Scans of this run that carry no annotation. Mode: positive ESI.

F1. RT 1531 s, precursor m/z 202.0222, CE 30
86.0967(47); 96.9594(15); 179.0062(100); 179.9323(14); 202.0212(14)

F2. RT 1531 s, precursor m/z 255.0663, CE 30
93.0884(20); 121.9663(58); 128.8647(32); 162.0264(22); 168.8387(22); 177.0079(50); 187.9011(100); 231.8912(43); 255.0664(56)

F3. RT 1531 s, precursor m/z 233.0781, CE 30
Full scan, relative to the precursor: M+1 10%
51.8705(12); 58.0956(11); 66.2807(13); 102.1097(14); 119.2395(14); 212.9793(100); 227.7181(14); 233.0777(41)

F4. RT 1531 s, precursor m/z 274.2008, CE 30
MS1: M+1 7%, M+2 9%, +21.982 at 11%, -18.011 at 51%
90.9920(28); 117.8499(33); 138.8915(31); 240.2045(29); 256.2128(34); 258.7567(32); 274.1997(100)

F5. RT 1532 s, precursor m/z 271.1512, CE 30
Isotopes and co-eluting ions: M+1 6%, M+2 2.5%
60.9326(13); 120.9958(15); 127.1116(14); 211.0935(33); 258.0139(13); 271.1514(100)

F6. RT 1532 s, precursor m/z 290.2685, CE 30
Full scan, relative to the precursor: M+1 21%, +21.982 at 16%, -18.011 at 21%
93.9944(19); 123.0331(18); 138.8161(19); 176.9548(20); 261.9473(19); 290.2681(100)

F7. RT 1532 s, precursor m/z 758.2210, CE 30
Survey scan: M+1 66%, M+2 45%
176.8657(10); 210.2174(42); 210.2300(100); 359.0281(10); 393.1676(10); 424.9158(9); 550.6618(8); 582.2250(9)

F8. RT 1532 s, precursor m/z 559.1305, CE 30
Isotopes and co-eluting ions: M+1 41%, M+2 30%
76.0488(86); 117.9017(86); 140.8375(100); 255.8232(81); 285.0336(87); 373.7668(90); 379.8601(97)

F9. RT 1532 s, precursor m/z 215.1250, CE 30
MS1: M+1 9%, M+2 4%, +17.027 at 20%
63.6208(12); 67.1220(9); 72.8587(11); 73.3644(10); 86.0680(9); 99.3052(11); 104.5558(11); 194.4567(10); 212.7424(62); 215.1250(100)

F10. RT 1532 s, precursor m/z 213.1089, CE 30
50.0482(60); 78.0238(54); 88.0761(82); 101.0872(55); 154.0700(57); 213.1120(100)

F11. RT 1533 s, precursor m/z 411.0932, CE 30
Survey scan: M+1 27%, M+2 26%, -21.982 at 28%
57.0712(20); 110.8766(21); 131.1288(22); 214.8614(44); 214.8733(100); 238.9360(23); 296.1797(24); 315.3234(23); 338.7895(22); 339.0973(24)

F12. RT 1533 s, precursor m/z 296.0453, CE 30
52.0593(72); 68.9896(73); 72.9787(79); 74.9388(82); 105.9431(98); 123.0939(77); 292.6894(100)

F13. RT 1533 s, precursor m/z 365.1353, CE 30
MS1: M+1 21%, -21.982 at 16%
70.0257(16); 75.0123(17); 106.8618(18); 214.1029(22); 214.1127(100); 326.9168(21); 365.1355(20)

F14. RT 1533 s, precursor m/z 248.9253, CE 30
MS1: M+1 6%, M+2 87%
83.9572(28); 163.0948(29); 191.1104(25); 202.8934(88); 214.1431(58); 214.1537(100); 225.9094(92); 229.7536(25)

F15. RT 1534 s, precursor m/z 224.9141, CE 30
72.9362(17); 74.0814(17); 131.9852(18); 139.9636(18); 139.9913(20); 142.8609(29); 162.1795(17); 182.8645(18); 201.8982(77); 214.0960(100)

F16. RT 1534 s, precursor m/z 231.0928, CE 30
54.8966(14); 109.1017(15); 137.8607(15); 144.1798(13); 169.8209(15); 171.0625(44); 214.2735(23); 231.0935(100)

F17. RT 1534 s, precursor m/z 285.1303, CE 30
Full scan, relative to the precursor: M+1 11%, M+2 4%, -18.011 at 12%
62.0146(8); 71.9989(8); 210.2361(33); 210.2489(100); 252.2380(9); 272.0925(9)

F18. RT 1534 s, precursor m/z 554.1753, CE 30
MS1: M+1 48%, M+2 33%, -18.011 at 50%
93.9137(86); 122.9300(94); 205.7944(99); 210.9155(100); 315.1856(97); 322.8541(94)

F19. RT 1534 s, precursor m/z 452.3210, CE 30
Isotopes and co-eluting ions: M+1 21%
50.9944(70); 54.9380(80); 55.9170(85); 64.9333(73); 98.0204(78); 155.0697(100); 178.9920(72); 262.0019(95); 341.9318(77); 364.3699(85)

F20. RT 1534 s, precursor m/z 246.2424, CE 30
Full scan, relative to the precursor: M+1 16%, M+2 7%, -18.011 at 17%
116.9597(3); 194.1971(4); 214.2704(4); 246.2421(100)

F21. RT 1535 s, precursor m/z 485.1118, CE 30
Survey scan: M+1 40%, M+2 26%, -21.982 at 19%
210.1834(12); 210.2014(94); 210.2128(100); 210.2260(20); 224.1232(11); 272.1097(12)

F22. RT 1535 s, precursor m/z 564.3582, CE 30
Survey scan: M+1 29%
162.0198(18); 191.8831(23); 212.7554(100); 212.7682(30); 290.2247(22); 353.9612(20); 353.9936(20); 535.6843(21)

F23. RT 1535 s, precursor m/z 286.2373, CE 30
50.0143(15); 57.9945(16); 63.0225(15); 77.0485(15); 85.8661(15); 126.8451(15); 183.8826(14); 211.0687(61); 211.0814(100); 240.2101(15)

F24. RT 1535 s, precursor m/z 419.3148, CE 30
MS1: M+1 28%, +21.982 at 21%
94.0712(89); 136.1032(90); 143.0496(91); 160.0181(87); 162.0050(100); 209.1589(90); 212.9631(87); 212.9947(100); 225.2093(92); 237.8510(89)

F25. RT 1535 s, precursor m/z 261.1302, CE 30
59.0724(36); 222.0061(41); 261.1298(100)

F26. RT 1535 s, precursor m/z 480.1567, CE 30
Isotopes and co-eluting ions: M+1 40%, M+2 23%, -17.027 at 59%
59.0402(20); 119.0529(20); 141.9781(20); 146.8247(20); 149.8524(22); 214.0012(44); 214.0137(100); 282.9304(26); 454.8873(23)

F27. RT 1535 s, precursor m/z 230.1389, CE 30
104.8992(56); 128.9998(68); 135.0292(52); 177.1271(52); 188.9576(75); 189.1020(70); 230.1390(100)

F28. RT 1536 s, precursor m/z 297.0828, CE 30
61.8999(18); 90.8945(18); 100.0759(23); 123.1575(19); 136.1727(20); 163.1718(19); 195.0082(20); 214.0588(100); 214.0675(35); 219.1932(17)

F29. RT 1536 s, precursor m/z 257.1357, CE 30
123.9643(56); 124.8893(46); 145.0980(44); 149.0560(46); 153.0320(43); 171.0919(44); 179.0063(69); 231.0040(49); 257.1363(100)

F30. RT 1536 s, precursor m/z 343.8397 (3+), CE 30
89.0602(32); 133.0856(45); 142.2207(23); 158.6926(22); 214.2744(39); 214.2859(100); 302.5648(29); 473.0906(24); 497.2213(23); 961.4801(26)

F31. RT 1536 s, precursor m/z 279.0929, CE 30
68.9582(31); 86.9870(35); 222.9678(30); 279.0923(100)

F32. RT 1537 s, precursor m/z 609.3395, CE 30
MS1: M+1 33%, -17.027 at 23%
57.0208(19); 66.0285(21); 82.9718(19); 93.9796(18); 210.0494(100); 210.0686(35); 210.0917(27); 338.7496(20); 411.4714(21); 609.3375(47)

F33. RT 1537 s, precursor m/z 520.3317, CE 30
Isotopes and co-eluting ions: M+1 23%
50.9563(16); 145.9467(16); 204.2031(20); 212.9698(100); 421.1237(16)

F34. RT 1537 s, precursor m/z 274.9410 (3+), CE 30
109.7945(23); 111.5166(23); 214.2773(22); 214.2876(100); 251.9245(26); 259.3640(22); 301.2980(22); 302.5529(27); 322.1133(23); 424.4094(24)

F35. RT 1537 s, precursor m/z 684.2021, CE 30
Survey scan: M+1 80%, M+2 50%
62.0323(65); 73.0473(66); 149.8182(57); 199.0564(59); 311.8651(58); 359.0263(100); 368.2530(62); 460.3980(69); 518.0422(61); 622.6501(63)

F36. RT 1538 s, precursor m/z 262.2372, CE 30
52.0180(22); 59.9229(28); 100.1088(27); 108.9871(24); 128.1374(30); 188.1054(24); 245.1187(27); 262.2371(100)

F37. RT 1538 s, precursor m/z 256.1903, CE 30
50.9796(32); 79.8871(31); 87.9762(34); 89.0600(100); 133.0857(61); 163.0751(56); 173.8613(42); 174.0696(87); 213.2662(99); 256.1907(70)

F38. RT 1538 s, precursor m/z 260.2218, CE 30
54.9479(55); 101.9847(47); 122.9786(59); 152.8562(50); 161.9816(49); 202.0197(54); 260.2209(100)

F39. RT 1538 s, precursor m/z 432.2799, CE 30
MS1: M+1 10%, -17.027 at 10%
128.9542(81); 133.0859(100); 144.9543(74); 243.9926(79); 310.1844(71)

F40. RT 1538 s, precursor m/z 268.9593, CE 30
90.8653(62); 108.0481(74); 120.0311(76); 161.9970(92); 187.9013(100); 225.8168(70)

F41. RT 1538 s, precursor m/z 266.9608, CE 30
104.9651(15); 126.0002(16); 126.9214(17); 152.8824(16); 161.9972(29); 185.9034(27); 213.1379(24); 213.1497(100)

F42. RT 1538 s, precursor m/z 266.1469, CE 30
72.0090(54); 72.8932(61); 135.0898(55); 221.1254(94); 266.1472(100)

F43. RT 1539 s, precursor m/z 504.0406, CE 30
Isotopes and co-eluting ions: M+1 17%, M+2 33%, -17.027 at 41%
116.8686(85); 233.0684(86); 275.0833(100); 396.0894(95); 484.0523(87)

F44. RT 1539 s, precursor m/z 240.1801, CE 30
83.9016(86); 96.0033(95); 159.9158(85); 229.0473(100)

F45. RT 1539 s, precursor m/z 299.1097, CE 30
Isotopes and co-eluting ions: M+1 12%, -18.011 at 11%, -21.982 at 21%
80.9506(83); 145.9117(98); 188.8237(100)

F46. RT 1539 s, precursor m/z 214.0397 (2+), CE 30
66.2115(24); 75.4973(26); 84.0671(25); 102.9049(24); 167.3484(24); 191.0236(100); 290.5605(26); 296.7247(24); 302.5476(29); 330.6283(23)

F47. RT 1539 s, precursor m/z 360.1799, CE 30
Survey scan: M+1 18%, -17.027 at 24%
130.9300(74); 141.1710(77); 162.0120(75); 163.0752(100); 201.1222(72); 202.8272(79); 211.1183(77); 221.9859(73); 243.8740(90); 343.2190(74)

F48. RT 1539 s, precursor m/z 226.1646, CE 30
89.0599(100); 143.9966(55); 165.2035(54); 180.1750(50); 195.1222(59)

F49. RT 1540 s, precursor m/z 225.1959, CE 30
97.0276(20); 201.8981(89); 211.8395(100); 211.8524(83); 225.1960(41)

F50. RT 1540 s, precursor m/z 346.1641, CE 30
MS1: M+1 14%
50.8657(18); 63.8455(18); 86.5683(16); 127.6992(17); 133.8375(19); 180.9911(19); 214.2837(100); 243.4670(22); 253.6680(17); 302.5634(31)

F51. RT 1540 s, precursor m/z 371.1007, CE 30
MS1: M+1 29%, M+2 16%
73.0473(38); 89.0602(21); 91.0575(26); 174.8755(17); 213.8912(100); 285.0086(41); 296.9067(19); 336.8369(20)

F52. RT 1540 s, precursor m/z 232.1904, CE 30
95.8748(30); 128.9856(33); 162.0333(33); 182.9928(33); 228.8184(34); 232.1903(100)

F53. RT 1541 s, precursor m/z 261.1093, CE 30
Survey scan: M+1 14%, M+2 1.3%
84.9196(4); 199.2294(4); 213.7574(9); 213.7693(20); 231.0036(4); 261.1093(100)

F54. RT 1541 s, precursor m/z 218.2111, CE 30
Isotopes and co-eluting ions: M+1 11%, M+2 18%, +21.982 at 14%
79.9596(8); 116.1422(7); 126.8801(9); 165.1262(9); 212.2691(41); 218.2108(100)

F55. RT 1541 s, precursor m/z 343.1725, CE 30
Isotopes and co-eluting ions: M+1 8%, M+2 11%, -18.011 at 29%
67.9847(11); 70.9149(12); 147.9254(11); 161.9910(11); 161.9989(14); 163.0755(17); 167.0128(13); 203.0320(11); 211.9766(100)

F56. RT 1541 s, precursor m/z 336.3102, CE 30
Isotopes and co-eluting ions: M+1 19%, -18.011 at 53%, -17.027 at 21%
61.9436(26); 100.0005(28); 130.1183(23); 214.0529(46); 214.0654(100)

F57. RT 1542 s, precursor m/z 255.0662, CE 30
66.9986(22); 102.0047(21); 121.9663(31); 123.9643(38); 128.8644(35); 148.9371(27); 187.9015(49); 209.8653(21); 213.9959(100); 255.0660(33)

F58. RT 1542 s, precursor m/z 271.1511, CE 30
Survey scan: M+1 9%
61.0536(14); 88.8694(12); 127.9306(15); 161.9832(14); 184.2245(14); 271.1510(100)

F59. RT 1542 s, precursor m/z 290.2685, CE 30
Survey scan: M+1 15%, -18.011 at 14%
54.0642(20); 122.0811(21); 123.8799(21); 137.0308(22); 212.9687(28); 212.9774(63); 212.9907(58); 290.2689(100)

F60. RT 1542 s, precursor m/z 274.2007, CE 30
69.8805(24); 71.9862(26); 88.0761(29); 103.1312(27); 103.9327(29); 159.0518(26); 274.2004(100)

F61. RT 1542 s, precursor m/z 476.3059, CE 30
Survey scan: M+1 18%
55.0686(7); 57.9649(6); 72.9933(7); 81.9063(6); 89.0604(12); 140.8668(6); 191.0563(6); 210.2269(100); 376.2883(8); 435.1018(6)

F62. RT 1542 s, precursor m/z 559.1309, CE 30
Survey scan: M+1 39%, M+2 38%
83.0159(72); 155.0662(88); 276.2591(100); 283.7373(89); 315.1280(87); 348.4001(85)

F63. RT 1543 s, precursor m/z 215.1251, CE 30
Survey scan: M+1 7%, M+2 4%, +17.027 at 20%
66.7223(8); 72.4732(8); 73.6815(8); 81.0704(8); 114.6148(9); 115.7760(8); 180.7346(9); 212.7363(29); 212.7491(24); 215.1252(100)

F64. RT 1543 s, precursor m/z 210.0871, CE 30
59.0497(19); 146.0294(38); 166.0658(20); 168.0763(100)

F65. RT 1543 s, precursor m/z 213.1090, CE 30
88.0760(85); 130.0164(78); 153.0717(48); 162.9922(54); 189.2196(53); 213.1115(100)

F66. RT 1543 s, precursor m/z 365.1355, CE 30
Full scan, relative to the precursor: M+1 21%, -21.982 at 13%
67.9546(19); 81.9518(18); 102.9773(18); 191.9669(18); 214.1716(100); 235.7975(21); 259.2311(19); 304.0959(19); 365.1361(43)

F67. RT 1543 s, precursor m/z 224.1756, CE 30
177.9561(22); 207.1487(29); 209.2420(23); 224.1755(100)

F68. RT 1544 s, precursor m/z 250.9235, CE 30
59.0498(54); 79.1107(39); 85.8903(38); 204.8913(100); 227.9074(82); 247.9976(44)

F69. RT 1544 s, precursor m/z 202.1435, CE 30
51.0130(13); 61.0110(14); 61.9488(16); 86.0966(26); 114.1150(14); 149.0598(15); 175.1806(18); 179.0059(100); 202.1431(17)

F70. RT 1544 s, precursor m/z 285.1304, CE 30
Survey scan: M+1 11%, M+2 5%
87.9431(49); 152.0725(63); 161.9854(53); 189.1015(68); 218.1194(72); 243.0837(88); 285.1306(100)

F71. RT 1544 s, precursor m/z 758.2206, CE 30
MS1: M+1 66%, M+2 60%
81.0539(77); 87.9936(85); 110.1010(81); 145.1422(92); 299.0599(100); 386.8260(88); 730.7990(89)

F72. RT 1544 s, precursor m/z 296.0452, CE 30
87.8867(8); 92.0921(6); 154.1078(8); 158.0877(7); 164.0629(7); 185.9339(7); 210.2349(13); 210.2450(100); 253.0968(7)

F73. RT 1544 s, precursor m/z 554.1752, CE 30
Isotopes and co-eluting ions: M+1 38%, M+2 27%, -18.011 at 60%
55.8987(8); 76.0066(9); 167.8669(10); 180.0260(8); 210.8117(100); 210.8241(17); 338.9001(10); 481.8934(10)

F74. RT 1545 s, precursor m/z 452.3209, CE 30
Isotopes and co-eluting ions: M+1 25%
58.9648(62); 64.0825(80); 67.0089(67); 70.9155(62); 77.9515(71); 89.0600(100); 115.9815(75); 155.0693(81); 163.1320(70); 211.1025(80)

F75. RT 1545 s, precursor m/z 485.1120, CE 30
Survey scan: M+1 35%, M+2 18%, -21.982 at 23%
64.0820(70); 70.9105(55); 312.2383(52); 332.1932(56); 485.1097(100)

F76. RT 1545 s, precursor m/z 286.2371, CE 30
58.8079(10); 90.4747(10); 92.9283(10); 98.2285(9); 115.8121(12); 116.7569(11); 147.2698(10); 211.5188(100); 218.9074(10)

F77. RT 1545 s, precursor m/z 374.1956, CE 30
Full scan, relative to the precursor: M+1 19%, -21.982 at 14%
50.1634(20); 65.7214(18); 69.7372(19); 102.1660(20); 110.6005(18); 139.6706(20); 153.4927(16); 213.9817(100); 256.2855(18); 283.4168(20)

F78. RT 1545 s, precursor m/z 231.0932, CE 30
139.9344(17); 194.9018(14); 213.1489(100); 231.0931(78)

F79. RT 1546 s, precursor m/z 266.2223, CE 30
97.0549(35); 101.1217(26); 171.0557(27); 221.1250(65); 254.2072(30); 266.2221(100)

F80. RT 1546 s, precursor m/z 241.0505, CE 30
83.0366(8); 85.0656(9); 150.0832(8); 162.0246(10); 177.0081(17); 211.0768(100); 241.0508(18)

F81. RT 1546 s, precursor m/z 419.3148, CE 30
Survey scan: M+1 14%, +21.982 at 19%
54.9659(81); 69.0520(92); 73.9083(85); 75.9879(88); 96.9893(88); 150.8190(86); 238.2598(97); 267.0535(95); 363.4422(100); 369.1375(90)

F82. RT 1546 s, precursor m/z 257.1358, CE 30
51.0661(59); 110.8593(68); 126.1392(64); 171.0736(68); 257.1359(100)

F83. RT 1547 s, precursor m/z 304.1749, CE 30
57.8959(6); 67.0997(6); 93.0256(6); 113.0597(11); 129.0250(6); 210.0653(100)

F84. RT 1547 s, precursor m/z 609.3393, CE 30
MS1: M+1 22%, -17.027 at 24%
70.9736(73); 139.0057(81); 150.0564(76); 164.0867(77); 242.7734(80); 393.2881(81); 394.8680(83); 484.4080(81); 519.7836(100); 574.8593(85)

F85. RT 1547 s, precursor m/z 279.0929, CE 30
68.8984(38); 122.0161(38); 162.0574(42); 279.0925(100)

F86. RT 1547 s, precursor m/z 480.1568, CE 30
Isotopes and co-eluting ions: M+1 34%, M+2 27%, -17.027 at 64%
63.0132(75); 127.9123(100); 214.7577(94); 248.0381(87)

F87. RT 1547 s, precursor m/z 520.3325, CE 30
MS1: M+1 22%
64.9482(79); 78.0135(75); 98.1163(67); 232.1850(79); 351.8534(88); 356.9535(86); 381.1497(98); 479.1207(100)

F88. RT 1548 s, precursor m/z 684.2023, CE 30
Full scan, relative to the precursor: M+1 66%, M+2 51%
76.0596(19); 137.9683(18); 141.1696(17); 148.8503(20); 213.2221(39); 213.2345(100); 261.1265(25); 359.0278(58); 380.8705(20); 582.5941(20)

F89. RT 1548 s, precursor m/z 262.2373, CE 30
69.8799(41); 77.8707(41); 80.1106(41); 90.9769(67); 106.0203(39); 137.0998(40); 221.0625(40); 228.1598(38); 259.2331(45); 262.2373(100)

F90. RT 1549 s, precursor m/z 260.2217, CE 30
51.4611(28); 51.9405(22); 66.8321(28); 77.9363(26); 86.6270(27); 87.2657(26); 93.2511(26); 158.3184(29); 213.5935(100); 213.6064(54)

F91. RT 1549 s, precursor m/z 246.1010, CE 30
51.9154(17); 64.9476(19); 214.0059(100)

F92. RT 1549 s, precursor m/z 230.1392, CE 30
73.8973(50); 157.1759(60); 189.1019(100); 230.1398(70)

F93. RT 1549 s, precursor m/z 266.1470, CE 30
56.0123(14); 56.9145(20); 174.8239(17); 213.1291(100); 221.1259(27); 247.9624(17); 266.1479(25)

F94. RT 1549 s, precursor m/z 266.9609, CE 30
69.9175(11); 122.1239(11); 161.9973(17); 185.9035(20); 212.2322(100)

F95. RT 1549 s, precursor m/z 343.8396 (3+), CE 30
89.0601(21); 133.0855(22); 205.5253(20); 214.2860(100); 216.5308(19); 302.5565(34); 655.7669(21); 706.6215(20); 739.7037(20); 757.6368(23)

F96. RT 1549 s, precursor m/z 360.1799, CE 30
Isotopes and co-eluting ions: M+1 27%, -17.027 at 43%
55.0366(27); 58.0085(28); 61.0723(33); 85.8740(25); 90.0436(24); 163.0749(100); 166.9229(30); 213.7520(68); 294.0882(29)

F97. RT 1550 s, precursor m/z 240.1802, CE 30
89.0601(100); 104.0727(54); 112.0943(61); 133.0858(67); 133.1473(58); 160.0994(62); 226.1977(61); 231.1093(62)

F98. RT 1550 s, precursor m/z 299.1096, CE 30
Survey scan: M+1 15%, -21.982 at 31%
120.8772(76); 139.0437(89); 174.7979(87); 175.1875(92); 250.1750(100); 273.7486(77)

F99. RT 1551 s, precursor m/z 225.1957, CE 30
66.9245(14); 125.0710(15); 162.0714(17); 201.8982(39); 205.8661(13); 211.8437(100); 216.8755(12); 225.1957(50)

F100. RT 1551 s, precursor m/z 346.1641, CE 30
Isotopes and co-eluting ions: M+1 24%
65.8812(97); 71.0698(100); 125.8387(90); 228.1634(97)

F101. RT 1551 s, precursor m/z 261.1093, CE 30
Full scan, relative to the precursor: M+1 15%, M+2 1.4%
50.9620(4); 71.8790(4); 142.8845(5); 163.9519(5); 168.9722(5); 170.8446(4); 177.7954(4); 213.7694(22); 261.1092(100)

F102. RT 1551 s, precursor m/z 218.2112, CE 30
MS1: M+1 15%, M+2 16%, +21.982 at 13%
51.9548(9); 87.9240(9); 101.8629(9); 143.0055(9); 183.1001(10); 218.2111(100)

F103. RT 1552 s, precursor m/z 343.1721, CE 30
51.0551(37); 77.0192(36); 88.0535(41); 132.0544(35); 163.0753(100); 174.0987(37); 247.7697(39); 288.8931(39)

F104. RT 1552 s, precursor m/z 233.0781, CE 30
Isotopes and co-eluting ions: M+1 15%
69.9593(19); 83.0378(18); 89.1265(18); 179.2170(20); 213.8897(39); 213.9016(65); 233.0779(100)

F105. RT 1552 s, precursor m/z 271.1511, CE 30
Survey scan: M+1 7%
59.0383(13); 183.8506(13); 209.1959(13); 211.0937(23); 213.9877(15); 213.9964(30); 214.0089(48); 235.0987(16); 240.1315(14); 271.1508(100)

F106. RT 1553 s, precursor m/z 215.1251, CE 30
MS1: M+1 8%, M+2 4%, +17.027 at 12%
98.0422(12); 196.1266(13); 215.1249(100)

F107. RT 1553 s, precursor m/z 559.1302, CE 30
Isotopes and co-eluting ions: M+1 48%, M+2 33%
169.0332(79); 173.8954(84); 184.8155(87); 203.0253(87); 214.2408(99); 228.8200(81); 235.1760(79); 262.0263(100); 300.8167(85); 411.0410(93)

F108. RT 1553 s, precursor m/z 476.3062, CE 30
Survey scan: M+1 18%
58.9240(20); 69.9049(21); 89.0601(33); 89.8820(18); 120.0092(18); 203.9041(18); 213.9509(100); 429.7952(23); 454.3183(22)

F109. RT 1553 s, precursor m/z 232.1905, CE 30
51.2184(25); 92.8325(25); 112.3419(26); 138.7932(25); 142.4634(28); 148.3086(27); 155.4392(27); 162.0454(26); 214.2920(100); 232.1901(52)

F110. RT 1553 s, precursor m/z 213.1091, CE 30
82.9708(55); 97.0651(55); 130.0166(86); 162.9926(80); 171.1948(61); 213.1126(100)

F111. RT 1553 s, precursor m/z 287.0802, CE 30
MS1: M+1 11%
119.0132(20); 134.1156(22); 162.0571(24); 162.0652(23); 177.0674(100); 194.7736(22); 203.0543(24); 261.1534(23)

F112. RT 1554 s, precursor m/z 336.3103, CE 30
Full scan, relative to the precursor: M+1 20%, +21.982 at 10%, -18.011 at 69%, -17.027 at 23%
79.1510(30); 100.1545(29); 109.4146(27); 145.6627(32); 213.4647(30); 214.5994(57); 214.6121(100); 218.8974(29); 237.2345(29); 302.5543(37)

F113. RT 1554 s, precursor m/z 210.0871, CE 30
76.0618(22); 146.0296(27); 168.0766(100)

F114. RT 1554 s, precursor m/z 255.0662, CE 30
111.9265(29); 121.9662(66); 123.9641(54); 128.8646(51); 177.0085(57); 187.9016(100); 231.8919(58); 233.2138(28); 255.0659(60)

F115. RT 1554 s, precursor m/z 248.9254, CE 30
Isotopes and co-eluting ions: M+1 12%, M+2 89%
51.1313(18); 65.0766(19); 88.7244(19); 126.2663(17); 144.6940(18); 202.8937(69); 214.2840(100); 216.6766(19); 224.7146(21); 225.9092(39)

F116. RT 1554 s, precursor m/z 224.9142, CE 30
57.9333(33); 63.0376(34); 109.0274(35); 131.0715(39); 135.0733(36); 150.1290(39); 201.8978(99); 214.8672(57); 214.8793(100)

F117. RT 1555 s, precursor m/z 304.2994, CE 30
60.0152(83); 103.1017(61); 113.0597(100); 304.2996(96)

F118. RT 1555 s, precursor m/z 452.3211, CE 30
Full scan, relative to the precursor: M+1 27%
61.9753(11); 89.0600(12); 210.2405(27); 210.2533(100); 235.1719(9); 240.8563(9); 338.0841(9); 364.2561(9); 409.1645(9); 448.0433(9)

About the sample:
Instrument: Thermo Q Exactive HF-X Orbitrap
Study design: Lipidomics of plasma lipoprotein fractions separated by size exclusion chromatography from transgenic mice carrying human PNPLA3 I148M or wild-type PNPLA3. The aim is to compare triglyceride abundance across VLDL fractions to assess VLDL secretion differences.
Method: reversed phase C30, polarity switching
Run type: pooled QC
Sample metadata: sec fraction: QC Pool; material: Blood (plasma); sample source: Plasma VLDL Fraction
Dataset: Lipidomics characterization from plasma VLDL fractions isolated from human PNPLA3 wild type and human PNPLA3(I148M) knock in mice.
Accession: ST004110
